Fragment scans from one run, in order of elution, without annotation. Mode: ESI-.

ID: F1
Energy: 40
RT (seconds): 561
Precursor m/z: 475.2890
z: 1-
281.250,999
267.233,925
152.995,537
78.958,415
224.829,406
224.806,295
454.993,277
//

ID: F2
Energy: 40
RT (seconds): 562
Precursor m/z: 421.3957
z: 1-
253.217,999
254.220,48
78.958,31
185.021,27
110.984,25
167.011,15
152.994,12
253.280,11
253.138,10
//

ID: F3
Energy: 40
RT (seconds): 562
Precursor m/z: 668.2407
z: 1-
267.233,999
217.873,739
464.277,555
115.920,269
532.265,234
78.958,219
196.038,166
112.984,150
152.995,70
130.942,69
268.234,67
552.817,64
395.375,64
493.682,62
217.853,59
133.942,54
50.041,54
64.882,49
//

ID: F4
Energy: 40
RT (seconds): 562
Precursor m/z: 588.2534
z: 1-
112.984,999
255.233,830
452.278,571
248.960,440
316.949,298
217.760,293
218.802,254
218.824,250
78.958,206
520.263,163
180.971,156
217.796,136
196.037,124
152.994,95
163.973,57
218.855,56
81.925,52
//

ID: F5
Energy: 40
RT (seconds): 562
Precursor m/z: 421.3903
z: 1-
253.217,999
254.220,57
78.958,36
110.984,27
185.021,27
217.883,16
167.010,14
253.281,13
//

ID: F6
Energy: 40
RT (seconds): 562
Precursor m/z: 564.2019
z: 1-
267.233,999
78.958,763
152.995,701
564.206,309
227.202,258
520.265,208
141.959,86
252.174,80
296.090,73
185.126,68
341.167,67
//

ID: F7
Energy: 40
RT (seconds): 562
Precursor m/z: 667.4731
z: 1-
115.920,999
217.929,756
267.232,673
130.943,383
217.956,305
464.279,271
100.932,196
78.958,190
599.352,126
460.471,94
152.995,90
136.049,87
119.151,80
//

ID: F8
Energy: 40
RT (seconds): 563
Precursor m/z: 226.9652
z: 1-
158.978,999
130.982,905
114.987,195
102.988,163
86.992,142
70.998,85
142.991,78
159.979,50
162.997,47
131.984,45
92.994,39
53.072,34
//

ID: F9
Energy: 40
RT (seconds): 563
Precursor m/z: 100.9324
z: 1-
100.932,999
86.000,40
//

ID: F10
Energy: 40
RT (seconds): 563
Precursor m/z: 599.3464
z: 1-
267.233,999
599.347,548
152.995,321
78.958,248
464.277,39
268.236,36
151.086,33
331.105,29
96.968,23
61.987,16
227.201,15
260.214,14
387.889,14
267.261,13
536.387,12
84.912,11
//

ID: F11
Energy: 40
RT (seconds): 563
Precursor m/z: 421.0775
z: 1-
253.217,999
78.958,38
254.221,33
110.984,29
185.021,26
167.010,23
253.154,11
253.298,10
//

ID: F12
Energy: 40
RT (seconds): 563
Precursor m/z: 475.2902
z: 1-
281.249,999
267.233,761
78.958,373
152.995,332
158.101,227
//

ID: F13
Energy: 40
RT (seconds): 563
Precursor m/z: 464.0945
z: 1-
267.233,999
78.958,125
196.037,77
140.010,37
268.237,19
214.048,17
152.995,14
267.302,12
//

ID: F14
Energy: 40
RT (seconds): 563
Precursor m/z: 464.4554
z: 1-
267.233,999
78.958,136
196.037,82
268.236,52
140.010,47
214.048,22
152.995,11
//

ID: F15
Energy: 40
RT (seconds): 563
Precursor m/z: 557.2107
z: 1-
253.217,999
421.236,530
218.232,474
218.205,242
489.224,217
78.958,138
148.956,92
226.224,76
110.984,66
275.898,66
353.376,62
72.933,60
//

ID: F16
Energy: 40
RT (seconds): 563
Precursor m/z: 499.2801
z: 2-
253.217,999
152.995,818
499.280,664
255.233,542
78.958,388
254.221,237
227.201,208
158.977,199
267.233,190
833.562,180
814.282,173
785.442,156
135.431,155
99.374,154
783.435,149
84.333,146
79.368,142
87.736,142
//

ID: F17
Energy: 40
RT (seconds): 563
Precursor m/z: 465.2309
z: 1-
268.236,999
267.233,342
78.958,157
196.037,83
140.011,52
397.241,34
197.041,22
214.049,21
269.239,19
67.058,13
152.995,13
268.306,13
//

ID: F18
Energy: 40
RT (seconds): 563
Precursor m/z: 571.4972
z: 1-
267.233,999
78.958,465
152.995,292
255.231,248
450.813,207
300.003,187
353.991,182
//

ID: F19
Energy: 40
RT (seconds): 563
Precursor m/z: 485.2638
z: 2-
218.465,999
152.995,600
227.201,574
253.217,529
218.491,399
485.270,391
442.147,171
319.799,167
464.414,157
108.879,144
//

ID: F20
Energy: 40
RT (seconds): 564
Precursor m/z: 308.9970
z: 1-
308.997,999
104.953,863
204.989,780
224.994,512
220.123,423
96.959,317
224.815,304
220.161,215
//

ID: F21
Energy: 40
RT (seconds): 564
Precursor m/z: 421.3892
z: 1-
253.217,999
254.220,61
78.958,49
167.010,37
110.984,37
185.021,30
253.282,11
//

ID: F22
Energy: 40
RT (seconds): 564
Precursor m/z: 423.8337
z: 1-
255.223,999
227.201,617
253.217,552
254.220,485
78.958,135
256.226,60
110.984,50
167.010,40
196.038,36
185.021,28
168.014,24
169.014,21
227.175,21
254.251,20
253.186,20
140.011,18
187.026,18
152.994,17
//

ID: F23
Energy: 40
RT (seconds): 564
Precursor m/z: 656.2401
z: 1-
112.985,999
255.233,760
219.923,563
316.947,460
219.950,405
248.960,396
452.279,294
196.037,197
407.917,154
482.924,147
274.162,135
200.111,134
//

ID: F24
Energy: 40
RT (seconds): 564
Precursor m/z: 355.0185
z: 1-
117.066,999
224.818,779
231.005,633
210.999,591
//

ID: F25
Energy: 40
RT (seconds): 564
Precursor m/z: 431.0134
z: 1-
217.682,999
158.978,125
303.449,114
73.852,79
86.108,75
//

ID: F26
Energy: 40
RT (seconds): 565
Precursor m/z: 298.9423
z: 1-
298.943,999
218.241,384
79.956,218
278.986,166
98.955,94
218.266,94
152.995,57
259.002,51
87.049,46
267.233,44
184.077,43
218.988,41
163.019,39
216.163,39
//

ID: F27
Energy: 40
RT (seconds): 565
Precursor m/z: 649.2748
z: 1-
78.958,999
152.995,624
649.278,343
171.005,298
104.953,136
421.240,128
//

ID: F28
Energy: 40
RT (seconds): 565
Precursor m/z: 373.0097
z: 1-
217.835,999
332.996,126
248.995,122
352.989,111
72.935,84
228.782,79
112.953,76
68.034,72
//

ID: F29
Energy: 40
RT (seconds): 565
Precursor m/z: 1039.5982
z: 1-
267.233,999
152.995,997
78.958,779
1007.574,606
96.968,102
268.239,69
499.273,65
439.533,58
924.712,57
//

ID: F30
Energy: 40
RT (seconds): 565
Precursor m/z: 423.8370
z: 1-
255.223,999
253.217,571
227.201,518
254.220,507
78.958,177
110.984,110
167.011,74
218.849,63
256.225,44
218.822,41
185.021,34
196.036,33
168.014,28
169.015,25
80.962,25
227.240,15
152.994,15
140.011,15
//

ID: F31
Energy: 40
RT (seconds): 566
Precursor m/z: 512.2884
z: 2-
267.233,999
152.995,290
512.288,159
757.346,143
78.958,92
268.236,75
603.341,45
253.217,31
387.174,23
758.354,21
220.893,16
96.969,12
267.164,12
214.048,10
//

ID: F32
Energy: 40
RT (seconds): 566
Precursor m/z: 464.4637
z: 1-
267.233,999
78.958,108
196.037,78
268.236,51
140.011,35
214.048,21
152.995,13
267.304,10
//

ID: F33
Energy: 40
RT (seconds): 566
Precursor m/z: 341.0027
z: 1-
216.989,999
300.992,724
236.996,649
206.923,485
126.946,432
104.122,422
//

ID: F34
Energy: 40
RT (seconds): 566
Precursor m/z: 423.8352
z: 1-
255.223,999
253.217,579
254.220,515
227.201,379
78.958,188
217.812,130
110.984,95
167.010,71
256.225,63
169.015,42
168.014,30
80.962,25
196.036,23
112.988,22
253.186,20
254.251,18
185.022,18
152.994,17
//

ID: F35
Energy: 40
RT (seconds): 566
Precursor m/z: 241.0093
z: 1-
225.026,999
104.953,761
220.984,695
59.063,254
//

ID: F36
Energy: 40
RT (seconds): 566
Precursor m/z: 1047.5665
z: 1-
152.995,999
267.233,821
78.958,539
1047.567,447
96.968,95
224.831,92
224.809,83
247.229,53
//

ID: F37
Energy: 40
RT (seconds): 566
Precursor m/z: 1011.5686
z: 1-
152.995,999
78.958,769
267.233,295
253.217,274
1011.571,273
220.085,244
546.283,206
560.299,143
220.060,78
96.968,63
370.072,45
245.828,44
427.004,42
454.695,38
181.047,37
356.038,37
//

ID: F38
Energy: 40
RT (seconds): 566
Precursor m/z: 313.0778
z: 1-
217.769,999
91.021,610
74.990,176
252.989,165
272.996,113
60.032,79
303.066,79
192.082,77
//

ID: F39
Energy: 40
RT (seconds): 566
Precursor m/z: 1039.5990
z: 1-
267.232,999
152.995,885
78.958,789
1007.572,516
96.968,97
268.236,75
437.132,55
235.828,47
//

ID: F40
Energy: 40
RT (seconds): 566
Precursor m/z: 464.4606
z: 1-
267.233,999
78.958,124
196.037,77
268.236,53
140.011,43
214.048,15
152.995,12
//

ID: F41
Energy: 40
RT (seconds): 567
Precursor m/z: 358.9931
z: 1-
220.141,999
358.994,488
88.265,169
75.811,160
52.196,156
87.474,144
//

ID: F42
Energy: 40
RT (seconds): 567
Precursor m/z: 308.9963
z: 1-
218.977,999
104.953,524
204.988,240
308.998,175
81.965,148
288.991,140
199.185,125
199.163,123
294.903,120
240.989,116
224.995,112
//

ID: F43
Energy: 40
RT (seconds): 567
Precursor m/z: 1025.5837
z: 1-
152.995,999
78.958,618
267.233,607
1025.585,329
560.298,288
217.821,75
96.968,63
993.555,35
217.795,34
171.005,25
268.235,25
603.338,25
253.216,23
150.978,22
421.233,22
561.302,16
218.021,15
113.953,13
//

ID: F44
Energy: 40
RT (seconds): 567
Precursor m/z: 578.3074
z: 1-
217.807,999
253.215,780
218.802,723
152.995,619
218.824,605
578.314,597
78.958,526
217.772,403
267.232,359
218.780,241
102.955,227
217.841,226
397.669,168
//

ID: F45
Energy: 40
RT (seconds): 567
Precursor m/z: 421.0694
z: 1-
253.217,999
167.010,90
78.958,86
110.984,71
254.221,26
185.021,24
253.155,12
253.299,10
//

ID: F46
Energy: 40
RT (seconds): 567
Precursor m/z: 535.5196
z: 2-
297.291,999
535.520,978
152.995,675
217.700,629
78.958,216
267.233,191
254.249,130
268.264,52
994.218,50
155.360,47
303.474,45
131.676,41
//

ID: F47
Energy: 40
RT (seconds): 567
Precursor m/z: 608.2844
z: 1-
217.793,999
152.995,293
253.217,210
267.235,172
78.958,156
482.344,83
59.047,82
163.146,80
143.069,76
218.166,76
//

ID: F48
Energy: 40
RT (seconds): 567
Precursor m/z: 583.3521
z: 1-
174.955,999
242.943,559
218.809,555
146.960,480
267.232,415
310.931,242
152.994,213
78.958,198
583.349,158
218.786,142
217.755,111
217.813,105
378.919,98
218.833,96
165.195,80
265.994,78
56.034,73
//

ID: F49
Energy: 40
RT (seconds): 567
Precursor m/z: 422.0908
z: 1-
253.218,999
254.221,866
78.958,171
167.011,146
110.984,130
185.021,33
168.014,22
218.217,12
255.223,12
253.153,12
218.245,11
254.155,10
//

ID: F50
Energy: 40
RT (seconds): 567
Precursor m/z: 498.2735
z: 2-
253.218,999
218.238,767
152.995,641
224.812,551
218.202,524
427.506,356
139.702,355
300.478,348
267.233,324
662.962,310
73.516,304
250.883,301
111.182,300
538.583,300
781.653,299
117.483,281
128.207,274
80.331,272
//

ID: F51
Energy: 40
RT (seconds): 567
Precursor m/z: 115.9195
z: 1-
115.920,999
99.925,310
100.925,16
//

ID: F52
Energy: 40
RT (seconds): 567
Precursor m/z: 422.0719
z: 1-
253.217,999
254.221,810
78.958,173
167.010,152
110.984,124
185.021,37
168.014,20
255.223,12
253.154,11
//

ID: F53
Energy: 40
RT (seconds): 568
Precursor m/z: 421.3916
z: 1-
253.217,999
78.958,97
167.010,93
110.984,70
254.220,64
185.021,25
//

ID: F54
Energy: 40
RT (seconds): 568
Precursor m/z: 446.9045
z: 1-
174.955,999
146.960,394
242.943,387
310.932,91
82.990,58
237.026,55
203.073,54
109.043,52
//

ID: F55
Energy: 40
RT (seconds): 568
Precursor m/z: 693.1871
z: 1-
253.218,999
489.226,534
421.237,427
112.984,409
78.958,227
167.010,143
72.973,113
72.969,104
245.245,101
//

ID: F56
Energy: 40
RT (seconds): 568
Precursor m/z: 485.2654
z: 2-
217.691,999
253.218,544
217.664,528
227.202,385
485.270,262
152.996,246
717.321,162
196.040,132
326.600,121
588.550,119
120.185,111
305.890,110
290.991,102
233.892,101
82.516,100
68.297,97
//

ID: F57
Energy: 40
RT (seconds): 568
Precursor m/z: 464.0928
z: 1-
267.233,999
78.958,120
196.037,74
140.011,41
214.048,21
218.108,21
268.237,19
152.995,13
218.081,10
267.166,10
//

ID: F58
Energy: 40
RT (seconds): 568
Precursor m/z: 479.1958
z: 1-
282.252,999
281.249,442
253.218,216
78.958,111
421.237,70
268.237,61
449.367,43
224.828,41
267.233,38
152.994,36
329.681,34
479.191,34
150.161,31
331.253,31
203.184,29
115.083,26
//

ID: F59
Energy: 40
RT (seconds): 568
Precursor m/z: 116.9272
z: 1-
116.928,999
99.925,177
100.925,38
//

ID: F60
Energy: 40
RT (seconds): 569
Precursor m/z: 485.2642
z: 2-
253.218,999
485.268,849
227.202,817
152.995,807
303.433,537
78.958,415
303.466,317
694.228,300
899.780,296
265.682,282
293.357,271
70.667,229
145.215,227
82.963,226
96.028,220
76.155,219
//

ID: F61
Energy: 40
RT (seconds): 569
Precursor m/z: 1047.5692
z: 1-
152.995,999
267.233,917
78.958,588
1047.567,476
560.303,91
96.969,58
482.526,53
694.091,52
349.412,52
148.921,48
//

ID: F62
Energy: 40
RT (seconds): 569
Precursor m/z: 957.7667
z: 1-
253.217,999
421.237,843
78.958,159
110.984,114
224.813,95
167.010,89
253.244,85
356.042,76
170.062,72
380.280,70
199.840,62
//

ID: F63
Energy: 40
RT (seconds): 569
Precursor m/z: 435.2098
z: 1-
267.233,999
435.210,219
78.958,63
110.984,55
419.183,43
167.086,41
268.235,39
167.011,36
152.995,24
224.813,24
205.159,23
224.837,21
185.022,20
337.029,14
267.207,14
//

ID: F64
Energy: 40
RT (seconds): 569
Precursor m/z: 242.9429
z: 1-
174.955,999
146.960,756
118.965,184
160.976,42
202.993,14
//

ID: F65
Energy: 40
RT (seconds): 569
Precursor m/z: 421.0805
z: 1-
253.217,999
78.958,108
167.011,106
110.984,79
254.221,31
185.021,21
//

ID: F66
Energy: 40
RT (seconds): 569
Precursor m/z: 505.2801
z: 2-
253.217,999
505.282,707
267.233,676
152.994,566
78.958,511
373.148,300
167.010,264
303.450,164
110.984,161
164.926,127
136.930,112
694.736,105
484.996,104
131.893,90
274.094,86
461.589,86
83.347,80
103.199,79
//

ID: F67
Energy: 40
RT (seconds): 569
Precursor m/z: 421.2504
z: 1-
253.217,999
167.010,104
78.958,100
110.984,83
254.220,39
185.021,23
218.805,22
253.281,14
//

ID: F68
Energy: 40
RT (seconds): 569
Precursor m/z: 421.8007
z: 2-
253.217,999
254.220,127
167.010,104
110.984,77
78.958,72
185.021,22
63.303,15
//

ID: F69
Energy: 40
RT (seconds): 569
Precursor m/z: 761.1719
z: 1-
253.218,999
112.984,755
421.238,468
489.228,454
224.820,298
275.885,218
289.272,205
105.060,180
92.105,174
//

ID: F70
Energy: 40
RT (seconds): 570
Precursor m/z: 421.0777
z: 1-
253.217,999
78.958,112
167.010,105
110.984,87
254.220,29
185.021,25
253.281,13
218.817,12
//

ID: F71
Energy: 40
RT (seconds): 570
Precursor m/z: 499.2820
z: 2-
152.995,999
218.800,951
253.217,793
499.284,792
218.209,680
255.233,656
218.823,535
227.200,455
218.780,353
78.958,343
218.247,302
303.444,263
290.983,233
267.233,215
681.046,198
281.245,192
158.977,190
210.058,179
//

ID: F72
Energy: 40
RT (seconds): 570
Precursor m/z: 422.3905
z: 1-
254.221,999
253.217,279
78.958,132
167.010,102
110.984,91
255.223,35
168.014,25
185.021,23
254.298,11
//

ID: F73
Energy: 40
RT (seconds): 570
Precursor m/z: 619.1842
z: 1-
152.995,999
78.958,956
505.190,715
421.236,435
167.011,274
296.971,262
108.059,239
75.098,223
52.966,211
151.196,198
110.104,188
116.128,184
//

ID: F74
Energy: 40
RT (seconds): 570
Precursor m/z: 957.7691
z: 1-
253.217,999
421.236,835
167.011,124
110.984,112
78.958,91
387.437,71
267.120,64
//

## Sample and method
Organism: Edwardsiella tarda
MS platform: Agilent 6470A
Sample: medium: M9 minimal medium; strain: ATCC 15947; treatment: exogenous L-arginine; time: 5 h; material: Bacterial cells; chromatography: Normal phase; Agilent ZORBAX Eclipse Plus C18 (100 x 2.1 mm, 3.5 µm)
Dataset: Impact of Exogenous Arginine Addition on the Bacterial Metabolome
